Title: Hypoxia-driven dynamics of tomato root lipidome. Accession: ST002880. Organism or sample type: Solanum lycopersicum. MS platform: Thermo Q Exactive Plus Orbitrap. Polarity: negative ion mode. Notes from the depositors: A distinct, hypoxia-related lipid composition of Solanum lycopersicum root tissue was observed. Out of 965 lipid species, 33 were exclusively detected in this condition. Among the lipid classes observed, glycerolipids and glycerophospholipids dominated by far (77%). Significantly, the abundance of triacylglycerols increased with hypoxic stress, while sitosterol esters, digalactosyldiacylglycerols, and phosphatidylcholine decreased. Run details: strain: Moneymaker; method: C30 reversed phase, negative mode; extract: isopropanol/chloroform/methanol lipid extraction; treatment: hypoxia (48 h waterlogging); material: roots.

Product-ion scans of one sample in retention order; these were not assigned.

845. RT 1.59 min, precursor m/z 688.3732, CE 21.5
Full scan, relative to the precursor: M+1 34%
293.179(100)

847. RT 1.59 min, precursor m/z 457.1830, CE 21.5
57.945(5) 61.987(100) 70.971(11) 70.975(20) 131.164(6) 191.803(4) 349.191(5)

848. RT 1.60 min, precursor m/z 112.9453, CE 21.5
68.994(100)

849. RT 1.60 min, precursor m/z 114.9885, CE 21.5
68.994(5) 71.025(8) 97.930(7) 99.924(100)

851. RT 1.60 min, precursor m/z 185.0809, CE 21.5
79.959(12) 99.924(14) 141.091(88) 146.991(12) 156.893(19) 185.081(100)

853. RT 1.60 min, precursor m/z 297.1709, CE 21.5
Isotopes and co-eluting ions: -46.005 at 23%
80.939(87) 91.975(92) 117.087(92) 230.121(97) 253.217(100)

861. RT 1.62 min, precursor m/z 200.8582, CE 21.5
99.924(8) 200.859(100)

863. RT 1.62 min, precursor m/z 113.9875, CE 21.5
68.994(100) 69.998(78) 97.930(50) 113.988(15)

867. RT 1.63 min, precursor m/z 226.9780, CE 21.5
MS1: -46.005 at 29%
68.994(9) 102.078(2) 112.984(100) 114.102(3) 158.974(3) 182.868(3) 197.855(3)

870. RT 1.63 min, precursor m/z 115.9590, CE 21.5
99.924(100) 115.961(5)

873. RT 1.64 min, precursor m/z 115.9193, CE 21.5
70.968(1) 70.972(1) 99.924(11) 115.919(100)

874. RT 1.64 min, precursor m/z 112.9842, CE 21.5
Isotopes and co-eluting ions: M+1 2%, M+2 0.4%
68.994(100) 112.984(10)

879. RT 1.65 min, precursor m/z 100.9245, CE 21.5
83.929(2) 100.925(100)

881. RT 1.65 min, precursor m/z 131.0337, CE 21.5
85.064(5) 87.044(18) 98.938(8) 99.924(55) 113.925(100) 131.034(6)

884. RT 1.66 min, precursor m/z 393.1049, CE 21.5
70.895(14) 70.899(4) 100.933(3) 111.044(4) 115.919(6) 116.927(21) 140.113(3) 158.985(3) 180.889(100) 189.798(3) 210.879(3) 229.121(3) 259.881(3) 296.233(3) 313.147(10) 393.101(35)

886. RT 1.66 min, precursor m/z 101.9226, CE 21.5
99.924(100) 101.923(48)

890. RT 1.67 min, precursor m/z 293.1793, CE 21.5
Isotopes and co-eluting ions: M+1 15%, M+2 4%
96.958(1) 293.179(100)

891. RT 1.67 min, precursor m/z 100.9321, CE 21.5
99.924(29) 100.897(1) 100.903(1) 100.925(28) 100.932(100) 100.965(1)

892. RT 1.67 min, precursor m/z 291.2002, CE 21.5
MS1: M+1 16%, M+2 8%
79.957(1) 291.200(100)

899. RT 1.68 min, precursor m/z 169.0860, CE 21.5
71.049(4) 97.976(4) 125.060(4) 125.096(100) 126.949(4) 169.086(31)

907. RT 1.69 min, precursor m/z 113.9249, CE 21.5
68.994(18) 69.998(19) 97.930(14) 113.925(100)

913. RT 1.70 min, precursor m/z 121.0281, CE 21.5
70.057(17) 70.061(9) 121.028(100)

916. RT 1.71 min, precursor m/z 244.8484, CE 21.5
59.083(5) 99.924(15) 180.988(7) 200.858(100) 232.010(5)

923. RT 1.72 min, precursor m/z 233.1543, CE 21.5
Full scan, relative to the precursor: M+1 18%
66.954(1) 83.049(1) 129.018(1) 209.884(1) 233.154(100)

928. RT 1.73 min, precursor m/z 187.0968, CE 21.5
75.033(3) 97.930(5) 98.938(7) 99.924(11) 113.925(25) 115.920(5) 125.096(44) 142.928(6) 159.892(5) 177.781(4) 187.097(100)

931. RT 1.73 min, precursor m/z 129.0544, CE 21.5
60.019(9) 69.951(100) 99.924(26) 102.861(9) 113.024(9) 129.054(13)

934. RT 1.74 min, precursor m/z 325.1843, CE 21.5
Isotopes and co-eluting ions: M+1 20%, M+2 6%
155.076(1) 174.956(1) 199.851(1) 206.776(1) 325.184(100)

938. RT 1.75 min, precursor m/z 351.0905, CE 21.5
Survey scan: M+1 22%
70.914(6) 70.918(5) 99.924(36) 131.914(100) 213.234(2) 351.094(3)

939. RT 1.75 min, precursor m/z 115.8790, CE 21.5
69.973(13) 69.978(9) 99.924(100)

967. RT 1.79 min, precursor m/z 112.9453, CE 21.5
68.994(100)

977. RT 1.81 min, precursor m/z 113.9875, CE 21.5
68.994(100) 69.998(80) 97.930(83) 113.987(19)

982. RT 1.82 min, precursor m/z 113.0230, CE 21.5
68.994(100)

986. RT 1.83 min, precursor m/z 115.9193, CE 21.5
70.970(2) 70.973(1) 99.924(10) 115.919(100)

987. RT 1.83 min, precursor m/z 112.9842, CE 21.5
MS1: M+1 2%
68.994(100) 112.984(10)

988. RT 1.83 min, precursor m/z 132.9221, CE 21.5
100.932(8) 115.919(100) 116.920(3) 132.922(19)

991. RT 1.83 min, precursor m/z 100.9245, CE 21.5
99.924(30) 100.897(1) 100.925(28) 100.932(100) 100.963(1)

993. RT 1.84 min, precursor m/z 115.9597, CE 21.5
99.924(100) 115.961(6)

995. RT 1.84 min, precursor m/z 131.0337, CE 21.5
56.986(3) 70.896(23) 70.899(6) 85.064(6) 87.044(11) 98.938(9) 99.924(53) 113.925(100)

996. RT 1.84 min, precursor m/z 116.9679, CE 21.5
99.924(100) 100.924(19) 116.970(6)

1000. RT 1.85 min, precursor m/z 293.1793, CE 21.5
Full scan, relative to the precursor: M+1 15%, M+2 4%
96.958(1) 293.179(100)

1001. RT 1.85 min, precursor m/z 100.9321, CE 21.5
99.924(27) 100.898(1) 100.925(26) 100.932(100) 100.963(1)

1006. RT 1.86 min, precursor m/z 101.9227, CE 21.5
99.924(100) 101.923(43)

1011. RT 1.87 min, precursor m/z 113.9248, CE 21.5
68.994(12) 69.998(11) 81.894(1) 97.930(11) 104.050(1) 113.925(100)

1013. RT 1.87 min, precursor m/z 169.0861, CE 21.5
53.006(4) 62.911(4) 73.923(4) 125.096(100) 169.086(28)

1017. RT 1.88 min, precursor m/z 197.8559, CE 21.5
58.982(3) 91.079(3) 153.091(4) 161.120(3) 197.856(100)

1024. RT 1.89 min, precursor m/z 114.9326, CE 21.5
68.994(7) 97.930(9) 99.924(88) 114.933(100)

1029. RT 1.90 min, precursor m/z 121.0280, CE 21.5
51.938(3) 62.770(3) 66.624(3) 69.805(41) 84.840(3) 97.267(5) 111.310(3) 121.028(100)

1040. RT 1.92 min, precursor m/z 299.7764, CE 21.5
103.001(2) 114.037(2) 190.805(2) 199.851(10) 202.199(2) 255.162(3) 299.776(100)

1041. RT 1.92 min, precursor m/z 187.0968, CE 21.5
97.930(7) 98.937(15) 99.924(12) 113.925(26) 125.096(51) 142.897(6) 142.927(9) 187.097(100)

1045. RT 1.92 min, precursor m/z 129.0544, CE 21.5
63.051(8) 69.948(15) 69.951(100) 84.937(11) 85.028(10) 99.924(21) 129.054(12)

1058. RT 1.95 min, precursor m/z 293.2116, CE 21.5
96.959(100)

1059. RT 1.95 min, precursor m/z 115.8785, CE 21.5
70.480(12) 99.924(100) 115.878(7)

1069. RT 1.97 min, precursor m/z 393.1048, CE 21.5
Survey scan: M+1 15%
52.028(6) 69.881(40) 91.960(5) 115.919(11) 116.927(19) 180.889(100) 313.148(9) 375.129(9) 393.102(24)

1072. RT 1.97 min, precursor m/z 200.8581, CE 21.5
70.504(1) 99.924(7) 200.858(100)

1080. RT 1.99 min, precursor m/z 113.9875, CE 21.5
68.994(93) 69.998(100) 70.063(7) 97.930(71) 113.988(17)

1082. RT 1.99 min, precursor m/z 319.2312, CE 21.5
179.813(3) 275.787(3) 319.231(100)

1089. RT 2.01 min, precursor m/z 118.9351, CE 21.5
52.964(10) 99.924(13) 100.925(100) 101.922(35)

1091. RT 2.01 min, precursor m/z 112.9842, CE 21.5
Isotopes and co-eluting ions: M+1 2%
68.994(100) 70.637(2) 112.984(11)

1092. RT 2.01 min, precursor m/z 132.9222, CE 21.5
100.932(8) 115.919(100) 116.919(4) 132.922(21)

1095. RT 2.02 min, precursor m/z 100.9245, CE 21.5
70.913(6) 100.925(100)
